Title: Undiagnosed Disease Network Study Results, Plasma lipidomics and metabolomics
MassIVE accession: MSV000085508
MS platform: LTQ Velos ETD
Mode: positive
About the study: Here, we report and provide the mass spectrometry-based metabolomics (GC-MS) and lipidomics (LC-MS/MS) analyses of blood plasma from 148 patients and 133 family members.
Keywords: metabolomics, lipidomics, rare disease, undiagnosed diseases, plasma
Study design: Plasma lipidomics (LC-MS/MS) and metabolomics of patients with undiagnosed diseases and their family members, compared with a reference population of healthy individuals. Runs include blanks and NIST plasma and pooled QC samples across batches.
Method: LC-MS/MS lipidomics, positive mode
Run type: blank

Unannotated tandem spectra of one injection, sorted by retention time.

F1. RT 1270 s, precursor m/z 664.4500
[551.361, 4];
[552.355, 11];
[607.494, 28];
[608.429, 100];
[609.136, 2]

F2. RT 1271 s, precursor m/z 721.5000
[283.277, 39];
[405.350, 21];
[463.380, 18];
[505.188, 17];
[531.367, 17];
[533.368, 26];
[574.565, 17];
[575.497, 30];
[591.450, 33];
[607.326, 27];
[661.433, 95];
[702.424, 21];
[703.428, 100];
[704.600, 26]

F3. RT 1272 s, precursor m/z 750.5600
[283.335, 22];
[535.259, 18];
[578.323, 16];
[663.539, 100];
[689.703, 19];
[690.511, 27];
[691.471, 16];
[692.613, 24];
[706.093, 22];
[715.509, 22];
[731.855, 26];
[732.617, 71];
[733.480, 39];
[741.897, 21]

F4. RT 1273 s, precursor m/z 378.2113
[97.120, 24];
[99.030, 50];
[101.134, 20];
[113.080, 42];
[115.083, 30];
[123.155, 20];
[141.146, 23];
[155.121, 10];
[157.064, 34];
[248.221, 28];
[318.166, 38];
[343.299, 22];
[360.332, 100];
[361.258, 95]

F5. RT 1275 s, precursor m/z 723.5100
[437.225, 10];
[477.279, 8];
[479.240, 11];
[535.410, 11];
[593.380, 25];
[662.803, 16];
[663.525, 67];
[664.510, 100];
[665.550, 29];
[687.300, 12];
[704.680, 13];
[705.514, 91];
[706.554, 37];
[714.342, 11]

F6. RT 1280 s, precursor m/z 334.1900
[90.963, 17];
[97.064, 76];
[99.044, 71];
[101.059, 26];
[113.059, 40];
[115.075, 46];
[129.824, 19];
[131.070, 54];
[157.087, 31];
[169.086, 43];
[186.163, 19];
[215.127, 100];
[274.179, 19];
[316.190, 27]

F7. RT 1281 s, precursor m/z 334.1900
[99.086, 21];
[113.120, 15];
[123.140, 15];
[141.076, 11];
[149.155, 14];
[157.193, 23];
[169.131, 13];
[171.150, 23];
[215.136, 27];
[249.041, 10];
[274.270, 24];
[299.176, 15];
[316.139, 79];
[317.126, 100]

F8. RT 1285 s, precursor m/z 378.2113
[97.043, 28];
[99.090, 36];
[101.072, 17];
[111.104, 21];
[113.077, 33];
[115.150, 36];
[123.091, 22];
[141.129, 19];
[157.151, 27];
[248.262, 36];
[318.153, 41];
[343.239, 20];
[360.262, 100];
[361.170, 74]

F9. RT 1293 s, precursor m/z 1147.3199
[320.827, 26];
[503.144, 52];
[860.603, 24];
[861.648, 37];
[958.014, 28];
[958.849, 37];
[979.053, 38];
[1017.619, 28];
[1086.712, 29];
[1087.702, 58];
[1103.784, 38];
[1111.766, 72];
[1112.450, 100];
[1129.687, 54]

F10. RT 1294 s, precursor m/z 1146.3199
[482.345, 31];
[748.614, 29];
[843.805, 29];
[945.790, 40];
[989.637, 42];
[1032.164, 27];
[1040.013, 39];
[1042.314, 32];
[1045.947, 29];
[1068.642, 31];
[1074.346, 27];
[1086.319, 100];
[1128.714, 49];
[1129.740, 49]

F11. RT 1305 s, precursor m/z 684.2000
[149.045, 19];
[207.032, 8];
[221.084, 48];
[225.043, 23];
[239.095, 14];
[281.051, 17];
[285.010, 10];
[299.062, 12];
[341.018, 95];
[355.070, 93];
[359.028, 66];
[400.985, 13];
[429.089, 100];
[475.003, 10]

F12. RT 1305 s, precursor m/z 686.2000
[149.045, 28];
[221.084, 53];
[341.017, 68];
[342.018, 40];
[343.016, 69];
[355.070, 66];
[356.070, 39];
[357.068, 64];
[359.028, 47];
[360.028, 28];
[361.026, 50];
[429.088, 48];
[430.089, 40];
[431.087, 100]

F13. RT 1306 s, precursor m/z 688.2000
[221.084, 49];
[223.081, 37];
[341.018, 42];
[342.017, 38];
[343.015, 100];
[344.015, 41];
[345.013, 41];
[357.067, 98];
[358.067, 45];
[359.062, 41];
[361.026, 70];
[431.087, 93];
[432.087, 52];
[433.084, 70]

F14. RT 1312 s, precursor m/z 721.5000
[122.080, 44];
[123.041, 65];
[159.974, 44];
[255.231, 59];
[283.261, 100];
[322.184, 41];
[367.074, 39];
[483.366, 37];
[533.027, 41];
[544.415, 36];
[565.014, 47];
[694.596, 60]

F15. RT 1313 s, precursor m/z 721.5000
[283.231, 16];
[589.426, 18];
[591.306, 47];
[621.288, 16];
[633.269, 32];
[647.488, 19];
[661.425, 87];
[663.457, 37];
[675.690, 18];
[685.452, 20];
[694.703, 33];
[702.707, 24];
[703.556, 100];
[704.697, 31]

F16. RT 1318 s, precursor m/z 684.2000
[149.045, 18];
[221.084, 47];
[223.063, 7];
[225.043, 22];
[239.095, 13];
[281.050, 18];
[285.010, 9];
[299.061, 13];
[341.017, 93];
[355.069, 90];
[359.028, 69];
[400.984, 11];
[429.088, 100];
[475.001, 8]

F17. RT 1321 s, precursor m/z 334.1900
[99.127, 15];
[101.140, 23];
[113.154, 14];
[149.109, 12];
[157.090, 11];
[169.123, 13];
[171.108, 19];
[215.104, 26];
[274.144, 22];
[288.109, 10];
[298.236, 9];
[299.223, 26];
[316.285, 100];
[317.177, 89]

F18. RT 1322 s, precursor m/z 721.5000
[113.058, 63];
[113.950, 48];
[123.042, 100];
[144.025, 53];
[146.194, 54];
[171.102, 59];
[192.793, 49];
[269.250, 80];
[283.264, 97];
[390.776, 51];
[488.955, 53];
[620.597, 51];
[668.911, 71];
[703.360, 51]

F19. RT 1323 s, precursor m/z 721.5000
[283.248, 15];
[533.349, 16];
[547.356, 16];
[591.359, 39];
[633.458, 28];
[647.456, 18];
[661.515, 75];
[663.363, 30];
[685.472, 20];
[686.491, 16];
[694.617, 26];
[702.790, 23];
[703.612, 100];
[704.622, 16]

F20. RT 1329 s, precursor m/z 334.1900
[99.106, 16];
[101.082, 29];
[109.092, 18];
[113.048, 23];
[115.079, 19];
[157.150, 14];
[169.214, 23];
[171.197, 23];
[215.183, 37];
[274.256, 15];
[299.198, 23];
[306.176, 16];
[316.210, 74];
[317.212, 100]

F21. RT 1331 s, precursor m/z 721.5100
[97.065, 53];
[240.015, 38];
[248.162, 41];
[255.120, 53];
[283.265, 100];
[344.668, 36];
[358.843, 42];
[412.288, 38];
[479.262, 49];
[606.766, 50];
[628.737, 42];
[694.588, 47]

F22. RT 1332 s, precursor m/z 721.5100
[465.446, 25];
[547.215, 17];
[589.479, 17];
[591.451, 49];
[607.459, 19];
[633.412, 31];
[647.485, 22];
[661.380, 100];
[663.497, 45];
[684.975, 15];
[694.696, 26];
[702.895, 23];
[703.626, 89];
[704.500, 31]

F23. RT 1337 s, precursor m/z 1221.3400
[429.075, 60];
[503.198, 50];
[504.225, 50];
[888.642, 35];
[899.175, 42];
[928.219, 45];
[992.797, 41];
[1162.106, 52];
[1170.314, 51];
[1178.519, 36];
[1184.907, 47];
[1186.266, 100];
[1203.190, 55];
[1203.837, 46]

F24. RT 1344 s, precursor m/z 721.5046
[95.085, 71];
[97.101, 35];
[109.101, 100];
[123.042, 45];
[125.096, 33];
[135.115, 38];
[137.057, 43];
[137.133, 48];
[171.101, 71];
[211.095, 41];
[239.235, 32];
[283.263, 55];
[463.306, 33];
[465.352, 66]

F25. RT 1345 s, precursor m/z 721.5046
[465.334, 29];
[483.399, 24];
[575.342, 20];
[591.380, 33];
[607.418, 20];
[633.493, 18];
[647.320, 25];
[661.639, 83];
[663.442, 30];
[685.510, 18];
[694.615, 36];
[702.759, 26];
[703.586, 100];
[704.520, 32]

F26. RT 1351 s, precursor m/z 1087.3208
[355.119, 3];
[430.100, 4];
[967.014, 10];
[1003.507, 3];
[1022.993, 3];
[1028.125, 8];
[1038.998, 12];
[1052.180, 3];
[1053.251, 4];
[1054.463, 11];
[1055.143, 54];
[1069.806, 9];
[1071.037, 100];
[1072.264, 5]

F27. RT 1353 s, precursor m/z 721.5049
[95.085, 100];
[97.101, 56];
[109.101, 76];
[123.116, 46];
[205.084, 41];
[283.262, 91];
[284.268, 45];
[286.806, 40];
[395.219, 42];
[464.304, 47];
[483.367, 59];
[655.592, 59];
[661.504, 71];
[694.593, 45]

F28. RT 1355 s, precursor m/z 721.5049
[283.272, 3];
[465.403, 5];
[479.318, 3];
[533.308, 3];
[591.412, 7];
[633.407, 3];
[661.371, 15];
[663.387, 7];
[685.498, 3];
[694.549, 7];
[702.876, 4];
[703.543, 14];
[704.542, 5];
[721.506, 100]

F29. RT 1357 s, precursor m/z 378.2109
[97.106, 6];
[99.055, 11];
[101.102, 7];
[113.110, 6];
[115.007, 10];
[157.079, 10];
[318.131, 15];
[319.158, 5];
[342.248, 6];
[343.206, 5];
[359.320, 5];
[360.278, 37];
[361.195, 26];
[378.208, 100]

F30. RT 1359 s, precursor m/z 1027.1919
[906.417, 2];
[907.148, 14];
[995.141, 100];
[1011.078, 31]

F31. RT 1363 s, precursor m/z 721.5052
[95.085, 98];
[109.101, 69];
[123.041, 80];
[139.074, 43];
[171.102, 44];
[181.084, 44];
[237.109, 51];
[283.262, 100];
[284.265, 54];
[464.307, 54];
[465.254, 47];
[497.383, 44];
[509.449, 43];
[661.493, 52]

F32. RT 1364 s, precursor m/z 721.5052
[283.313, 17];
[465.438, 26];
[589.414, 14];
[591.379, 42];
[633.386, 26];
[647.455, 14];
[661.411, 87];
[663.438, 32];
[675.541, 18];
[685.859, 18];
[694.701, 32];
[702.742, 17];
[703.521, 100];
[704.531, 35]

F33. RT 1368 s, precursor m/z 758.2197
[147.066, 18];
[149.045, 57];
[221.084, 49];
[225.043, 28];
[239.095, 15];
[281.051, 100];
[299.061, 71];
[326.965, 12];
[341.018, 70];
[344.976, 16];
[355.070, 47];
[359.028, 54];
[415.036, 60];
[429.088, 17]

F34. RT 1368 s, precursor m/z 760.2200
[149.045, 85];
[221.084, 53];
[281.051, 100];
[282.051, 35];
[283.048, 46];
[299.061, 69];
[301.059, 33];
[341.017, 53];
[343.015, 45];
[355.069, 32];
[359.028, 38];
[361.027, 35];
[415.036, 36];
[417.035, 45]

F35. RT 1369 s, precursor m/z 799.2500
[497.469, 17];
[525.472, 14];
[547.446, 19];
[711.774, 24];
[725.603, 12];
[737.736, 17];
[738.548, 17];
[739.569, 39];
[741.318, 13];
[755.006, 13];
[763.826, 23];
[780.787, 44];
[781.753, 100];
[782.720, 13]

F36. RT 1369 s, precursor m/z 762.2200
[149.045, 100];
[151.041, 40];
[221.084, 59];
[223.080, 41];
[281.050, 83];
[282.051, 47];
[283.048, 99];
[299.061, 55];
[301.058, 69];
[342.018, 40];
[343.015, 77];
[357.067, 45];
[361.025, 60];
[417.034, 57]

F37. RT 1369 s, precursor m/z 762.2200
[281.009, 51];
[282.046, 43];
[283.024, 87];
[284.050, 22];
[285.040, 22];
[429.147, 17];
[430.202, 18];
[431.078, 54];
[432.142, 29];
[433.079, 42];
[504.132, 23];
[505.108, 93];
[506.110, 65];
[507.097, 100]

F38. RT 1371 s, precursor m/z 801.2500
[184.100, 15];
[483.241, 16];
[513.450, 16];
[670.590, 18];
[671.427, 22];
[714.586, 13];
[740.014, 15];
[740.746, 22];
[741.620, 37];
[743.668, 26];
[756.425, 14];
[764.698, 21];
[782.863, 100];
[783.854, 100]

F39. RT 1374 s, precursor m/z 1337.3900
[768.028, 66];
[805.125, 53];
[995.682, 54];
[1185.666, 86];
[1249.149, 88];
[1252.382, 82];
[1260.970, 69];
[1276.561, 63];
[1277.759, 87];
[1279.345, 77];
[1299.574, 58];
[1301.466, 73];
[1319.147, 69];
[1320.107, 100]

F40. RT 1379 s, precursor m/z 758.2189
[147.065, 16];
[149.045, 61];
[184.073, 26];
[221.084, 48];
[225.043, 29];
[281.051, 100];
[285.009, 14];
[299.061, 72];
[341.017, 74];
[344.976, 17];
[355.070, 44];
[359.028, 51];
[415.036, 59];
[429.088, 19]

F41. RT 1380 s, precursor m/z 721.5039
[95.085, 90];
[109.100, 66];
[112.076, 53];
[123.042, 74];
[127.086, 75];
[169.046, 43];
[181.083, 62];
[197.079, 70];
[239.233, 50];
[283.261, 100];
[464.301, 45];
[465.240, 56];
[479.267, 56];
[552.506, 54]

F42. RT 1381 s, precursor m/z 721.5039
[465.395, 27];
[479.236, 16];
[533.463, 16];
[549.552, 15];
[591.434, 31];
[647.401, 25];
[660.580, 16];
[661.462, 84];
[663.436, 44];
[677.284, 18];
[694.739, 23];
[702.769, 31];
[703.597, 100];
[704.598, 35]

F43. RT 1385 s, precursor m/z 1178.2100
[688.354, 23];
[715.539, 29];
[811.277, 23];
[891.719, 26];
[977.853, 23];
[1090.736, 24];
[1093.432, 55];
[1117.920, 90];
[1118.690, 45];
[1119.870, 71];
[1131.857, 23];
[1146.210, 35];
[1160.021, 100];
[1161.308, 60]

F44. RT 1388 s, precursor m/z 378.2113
[99.025, 22];
[101.135, 11];
[113.112, 14];
[115.147, 16];
[123.124, 11];
[141.108, 10];
[157.202, 28];
[248.090, 15];
[318.195, 38];
[319.225, 14];
[320.256, 13];
[343.241, 20];
[360.277, 100];
[361.232, 61]

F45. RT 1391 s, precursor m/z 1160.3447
[502.720, 27];
[747.746, 27];
[777.424, 30];
[880.827, 25];
[943.402, 30];
[974.015, 25];
[1076.435, 45];
[1101.047, 27];
[1103.538, 69];
[1117.650, 37];
[1125.395, 38];
[1143.033, 100];
[1143.958, 69];
[1144.941, 37]

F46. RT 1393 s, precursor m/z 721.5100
[107.982, 42];
[112.075, 42];
[123.041, 65];
[193.083, 63];
[195.098, 76];
[197.078, 49];
[283.263, 100];
[284.267, 42];
[293.129, 52];
[309.124, 47];
[348.266, 44];
[459.381, 45];
[465.253, 66];
[661.487, 43]

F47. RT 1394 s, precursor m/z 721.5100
[465.336, 3];
[551.444, 2];
[591.272, 6];
[607.457, 3];
[633.311, 3];
[661.315, 11];
[663.533, 4];
[685.205, 3];
[686.395, 2];
[694.666, 4];
[702.618, 3];
[703.515, 17];
[704.383, 5];
[721.517, 100]

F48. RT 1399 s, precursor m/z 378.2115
[97.116, 22];
[99.092, 38];
[113.083, 24];
[115.024, 24];
[123.139, 24];
[157.072, 22];
[195.165, 16];
[248.193, 17];
[318.152, 35];
[319.015, 15];
[334.352, 16];
[343.264, 22];
[360.270, 100];
[361.195, 81]

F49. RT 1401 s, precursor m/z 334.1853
[99.104, 27];
[101.097, 18];
[109.111, 17];
[113.142, 19];
[115.092, 15];
[149.100, 16];
[157.139, 18];
[171.157, 20];
[215.145, 29];
[274.115, 26];
[277.000, 14];
[299.110, 16];
[316.187, 100];
[317.153, 72]

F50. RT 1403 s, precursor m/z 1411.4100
[452.352, 30];
[511.161, 38];
[675.486, 42];
[677.950, 33];
[1049.976, 45];
[1056.753, 29];
[1085.812, 29];
[1209.673, 27];
[1296.650, 59];
[1325.704, 41];
[1326.684, 46];
[1353.953, 64];
[1374.921, 34];
[1393.136, 100]

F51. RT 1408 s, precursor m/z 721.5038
[95.085, 65];
[97.064, 77];
[109.101, 82];
[123.041, 100];
[123.117, 95];
[181.084, 74];
[184.072, 48];
[197.078, 65];
[239.091, 50];
[283.262, 67];
[284.268, 74];
[313.275, 53];
[479.259, 49];
[684.270, 49]

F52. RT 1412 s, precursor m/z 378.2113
[97.064, 90];
[99.044, 86];
[101.059, 48];
[109.064, 40];
[111.080, 46];
[113.059, 100];
[115.075, 64];
[122.895, 34];
[123.080, 66];
[141.090, 60];
[268.279, 36];
[290.324, 34];
[360.109, 52];
[360.274, 36]

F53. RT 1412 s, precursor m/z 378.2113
[101.090, 10];
[111.124, 12];
[113.105, 18];
[115.065, 22];
[123.070, 15];
[157.115, 17];
[248.170, 16];
[318.259, 26];
[319.223, 14];
[342.324, 15];
[343.184, 18];
[359.409, 14];
[360.257, 100];
[361.133, 64]

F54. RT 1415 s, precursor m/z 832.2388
[147.065, 8];
[149.045, 28];
[221.084, 47];
[225.043, 16];
[239.095, 14];
[266.999, 11];
[281.051, 48];
[285.009, 20];
[299.061, 32];
[341.017, 25];
[355.069, 100];
[359.028, 18];
[400.984, 12];
[415.036, 23]

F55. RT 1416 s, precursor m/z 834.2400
[149.045, 48];
[221.084, 64];
[222.084, 20];
[225.043, 21];
[239.094, 22];
[281.051, 52];
[283.048, 21];
[285.009, 26];
[299.061, 38];
[341.017, 23];
[355.069, 100];
[356.070, 48];
[357.067, 71];
[417.033, 20]

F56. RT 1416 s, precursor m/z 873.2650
[309.322, 18];
[439.696, 16];
[573.607, 14];
[701.563, 13];
[743.609, 16];
[812.828, 25];
[813.798, 20];
[814.788, 20];
[827.401, 16];
[829.522, 14];
[837.503, 23];
[854.927, 51];
[855.847, 100];
[856.751, 17]

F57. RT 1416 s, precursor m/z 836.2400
[149.045, 56];
[221.084, 61];
[223.080, 28];
[281.050, 41];
[282.051, 25];
[283.048, 32];
[299.061, 26];
[301.058, 25];
[343.014, 26];
[355.069, 53];
[356.070, 51];
[357.067, 100];
[358.067, 40];
[417.033, 25]

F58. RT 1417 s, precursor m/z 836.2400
[267.005, 11];
[281.001, 17];
[282.034, 11];
[283.110, 16];
[355.047, 56];
[356.079, 56];
[357.049, 100];
[358.049, 40];
[359.040, 31];
[431.117, 13];
[505.040, 14];
[506.137, 15];
[507.142, 14];
[819.192, 22]

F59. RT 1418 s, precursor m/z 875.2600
[411.369, 31];
[575.710, 63];
[577.376, 48];
[601.716, 29];
[631.386, 43];
[687.475, 28];
[761.744, 27];
[791.094, 45];
[814.974, 41];
[815.864, 44];
[839.835, 31];
[857.152, 58];
[857.881, 100];
[860.800, 28]

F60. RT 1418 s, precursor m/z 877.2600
[577.620, 100];
[603.594, 49];
[707.406, 14];
[747.545, 14];
[789.531, 18];
[803.612, 13];
[815.736, 13];
[816.771, 22];
[817.576, 56];
[818.727, 15];
[819.662, 16];
[858.995, 61];
[859.737, 58];
[860.743, 17]

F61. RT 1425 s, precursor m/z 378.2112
[97.124, 14];
[99.040, 31];
[113.110, 15];
[115.076, 21];
[123.011, 15];
[141.135, 15];
[157.083, 19];
[248.195, 21];
[318.022, 52];
[319.239, 18];
[336.281, 13];
[343.032, 34];
[360.249, 100];
[361.173, 69]

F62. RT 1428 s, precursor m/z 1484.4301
[554.415, 24];
[905.657, 23];
[917.697, 31];
[995.687, 23];
[1035.945, 40];
[1187.200, 38];
[1252.445, 27];
[1356.386, 32];
[1396.222, 22];
[1424.994, 22];
[1433.078, 61];
[1440.645, 19];
[1450.311, 32];
[1465.990, 100]

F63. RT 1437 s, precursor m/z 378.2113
[97.048, 6];
[99.048, 8];
[101.068, 5];
[113.114, 8];
[115.117, 6];
[141.139, 5];
[157.117, 7];
[248.020, 7];
[318.050, 11];
[342.014, 5];
[343.078, 7];
[360.130, 38];
[361.159, 17];
[378.207, 100]

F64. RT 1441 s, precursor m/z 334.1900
[97.120, 17];
[99.138, 14];
[109.141, 22];
[123.142, 16];
[157.036, 19];
[167.031, 22];
[169.117, 34];
[215.214, 50];
[274.269, 41];
[290.187, 19];
[298.038, 14];
[299.189, 24];
[316.245, 81];
[317.271, 100]

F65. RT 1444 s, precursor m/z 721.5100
[283.281, 11];
[465.271, 12];
[479.431, 13];
[533.394, 14];
[591.400, 30];
[633.575, 13];
[647.433, 14];
[661.424, 68];
[663.427, 22];
[677.039, 12];
[685.356, 22];
[694.759, 12];
[703.497, 100];
[704.591, 22]

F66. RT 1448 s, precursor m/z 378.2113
[97.064, 45];
[99.044, 100];
[101.059, 36];
[115.075, 37];
[123.080, 46];
[141.091, 67];
[177.137, 27];
[188.110, 29];
[210.858, 27];
[318.203, 29];
[319.187, 33];
[350.824, 28];
[360.178, 30];
[360.276, 48]

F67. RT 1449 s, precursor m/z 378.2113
[98.963, 26];
[101.021, 16];
[113.038, 20];
[115.093, 20];
[123.017, 20];
[141.082, 18];
[157.085, 15];
[248.222, 12];
[318.156, 28];
[319.185, 15];
[343.243, 13];
[359.365, 14];
[360.273, 100];
[361.278, 54]

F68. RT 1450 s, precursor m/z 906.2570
[149.045, 40];
[221.084, 69];
[225.043, 35];
[239.095, 21];
[266.998, 12];
[281.051, 48];
[285.009, 24];
[299.061, 32];
[341.017, 78];
[355.069, 100];
[359.028, 57];
[400.984, 17];
[415.036, 19];
[429.088, 33]

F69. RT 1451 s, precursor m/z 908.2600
[149.045, 70];
[221.084, 100];
[225.043, 42];
[281.050, 57];
[285.009, 31];
[299.061, 41];
[341.017, 78];
[342.018, 35];
[343.015, 39];
[355.070, 87];
[356.070, 44];
[357.067, 49];
[359.028, 53];
[361.026, 30]

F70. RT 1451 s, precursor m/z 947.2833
[447.248, 20];
[659.509, 15];
[713.591, 15];
[817.536, 14];
[858.940, 14];
[861.764, 30];
[886.774, 30];
[887.659, 23];
[889.736, 13];
[915.949, 20];
[928.829, 100];
[929.908, 47];
[930.818, 32];
[931.960, 15]

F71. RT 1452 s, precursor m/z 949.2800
[515.283, 45];
[536.311, 40];
[603.462, 35];
[761.595, 37];
[783.251, 38];
[816.891, 37];
[889.141, 34];
[889.796, 34];
[913.616, 34];
[920.664, 38];
[921.888, 34];
[930.875, 99];
[931.581, 100];
[932.883, 57]

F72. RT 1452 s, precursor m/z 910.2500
[149.045, 75];
[221.084, 100];
[223.081, 43];
[225.043, 55];
[281.051, 58];
[283.048, 44];
[341.017, 64];
[342.018, 47];
[343.015, 92];
[355.070, 73];
[356.071, 59];
[357.067, 95];
[359.030, 45];
[361.026, 60]

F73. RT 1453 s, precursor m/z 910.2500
[340.996, 14];
[341.962, 10];
[342.986, 21];
[355.027, 28];
[356.062, 29];
[357.055, 50];
[358.018, 18];
[359.031, 13];
[429.060, 40];
[430.092, 51];
[431.067, 100];
[432.071, 53];
[433.058, 38];
[893.323, 15]

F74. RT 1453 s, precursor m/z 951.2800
[311.320, 15];
[507.575, 13];
[577.398, 13];
[617.762, 13];
[631.535, 13];
[850.036, 13];
[864.166, 14];
[877.246, 14];
[891.584, 13];
[893.076, 21];
[915.995, 17];
[921.187, 14];
[932.851, 64];
[933.715, 100]

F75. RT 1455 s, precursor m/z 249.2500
[118.114, 31];
[132.087, 100];
[189.108, 3];
[203.206, 3];
[207.191, 4];
[231.158, 19];
[232.179, 2]

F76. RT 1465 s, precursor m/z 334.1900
[97.079, 26];
[99.084, 21];
[101.013, 19];
[113.038, 16];
[115.101, 18];
[157.136, 18];
[167.132, 20];
[215.175, 52];
[274.093, 43];
[276.069, 15];
[298.307, 14];
[299.185, 14];
[316.195, 100];
[317.108, 94]

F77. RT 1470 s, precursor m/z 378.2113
[97.032, 16];
[99.114, 23];
[113.134, 10];
[123.059, 15];
[141.046, 13];
[157.048, 18];
[195.243, 10];
[248.119, 17];
[318.111, 30];
[319.206, 14];
[320.197, 14];
[343.249, 14];
[360.271, 100];
[361.189, 62]

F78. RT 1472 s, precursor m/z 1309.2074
[1101.159, 3];
[1115.275, 4];
[1188.392, 8];
[1189.239, 25];
[1203.323, 2];
[1277.157, 100];
[1291.591, 2];
[1292.576, 10];
[1293.301, 24]

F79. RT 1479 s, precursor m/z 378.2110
[98.978, 29];
[113.095, 12];
[115.132, 20];
[123.141, 14];
[157.094, 22];
[195.098, 15];
[248.224, 18];
[318.197, 30];
[319.215, 14];
[332.226, 17];
[341.951, 18];
[343.308, 21];
[360.279, 100];
[361.287, 75]

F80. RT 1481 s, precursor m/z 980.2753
[147.065, 21];
[149.045, 68];
[221.084, 93];
[225.043, 51];
[239.095, 31];
[281.051, 100];
[285.009, 28];
[299.061, 71];
[341.017, 93];
[355.070, 88];
[359.028, 73];
[400.985, 17];
[415.036, 42];
[429.088, 25]

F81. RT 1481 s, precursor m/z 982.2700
[147.065, 29];
[149.045, 100];
[221.084, 96];
[225.042, 55];
[239.095, 30];
[281.050, 99];
[283.048, 29];
[299.061, 74];
[341.016, 68];
[342.019, 33];
[343.016, 39];
[355.069, 72];
[357.066, 30];
[359.028, 55]

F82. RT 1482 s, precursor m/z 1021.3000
[649.491, 22];
[663.714, 51];
[677.545, 19];
[705.308, 24];
[721.358, 20];
[741.651, 21];
[776.473, 27];
[833.595, 18];
[857.342, 19];
[891.698, 26];
[895.538, 21];
[934.021, 21];
[961.271, 69];
[1003.421, 100]

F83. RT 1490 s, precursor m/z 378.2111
[97.064, 85];
[99.043, 78];
[101.060, 60];
[110.124, 51];
[115.075, 100];
[123.080, 71];
[141.091, 80];
[152.068, 50];
[204.823, 65];
[220.789, 50];
[237.083, 50];
[290.145, 53];
[343.207, 48];
[360.272, 88]

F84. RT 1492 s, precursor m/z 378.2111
[97.133, 13];
[99.053, 26];
[113.141, 19];
[123.086, 18];
[141.154, 14];
[157.169, 21];
[248.088, 13];
[318.317, 41];
[319.195, 15];
[320.248, 17];
[333.989, 15];
[343.227, 27];
[360.293, 100];
[361.163, 67]

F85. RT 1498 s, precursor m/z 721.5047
[95.085, 100];
[109.101, 56];
[123.041, 65];
[123.081, 49];
[181.084, 99];
[197.080, 63];
[212.243, 47];
[283.264, 94];
[431.499, 46];
[463.309, 47];
[511.753, 50];
[572.019, 47];
[594.377, 58];
[603.324, 52]

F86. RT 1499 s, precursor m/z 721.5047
[283.314, 10];
[455.454, 10];
[479.389, 11];
[493.393, 12];
[591.493, 30];
[633.546, 17];
[636.475, 13];
[645.582, 12];
[661.343, 64];
[663.426, 19];
[685.534, 25];
[702.893, 32];
[703.662, 100];
[704.682, 34]

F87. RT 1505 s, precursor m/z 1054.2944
[147.065, 25];
[149.045, 77];
[221.084, 95];
[225.043, 55];
[239.094, 29];
[281.050, 92];
[282.051, 31];
[285.009, 42];
[299.061, 61];
[341.017, 68];
[355.069, 100];
[356.070, 58];
[359.028, 46];
[415.036, 31]

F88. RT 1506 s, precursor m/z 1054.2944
[147.065, 18];
[149.045, 59];
[221.084, 86];
[225.042, 47];
[239.094, 25];
[266.999, 19];
[281.050, 82];
[285.009, 31];
[299.061, 58];
[341.017, 62];
[355.069, 100];
[359.028, 46];
[400.984, 18];
[415.036, 37]

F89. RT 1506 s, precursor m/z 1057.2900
[149.045, 89];
[221.084, 100];
[222.084, 34];
[225.043, 55];
[239.094, 33];
[281.050, 76];
[282.051, 40];
[285.009, 35];
[299.061, 57];
[341.017, 56];
[355.069, 79];
[356.070, 51];
[357.067, 41];
[359.027, 34]

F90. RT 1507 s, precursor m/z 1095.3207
[591.369, 19];
[883.740, 18];
[958.661, 16];
[1023.032, 22];
[1024.483, 26];
[1032.399, 16];
[1034.250, 18];
[1036.341, 33];
[1037.014, 40];
[1038.821, 19];
[1063.930, 25];
[1078.112, 100];
[1079.232, 57];
[1080.145, 18]

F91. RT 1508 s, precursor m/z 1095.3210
[351.778, 24];
[391.238, 20];
[545.595, 25];
[977.913, 29];
[1011.342, 46];
[1020.597, 34];
[1035.522, 57];
[1036.250, 25];
[1051.964, 60];
[1058.942, 26];
[1075.096, 46];
[1076.174, 21];
[1077.198, 100];
[1078.055, 41]
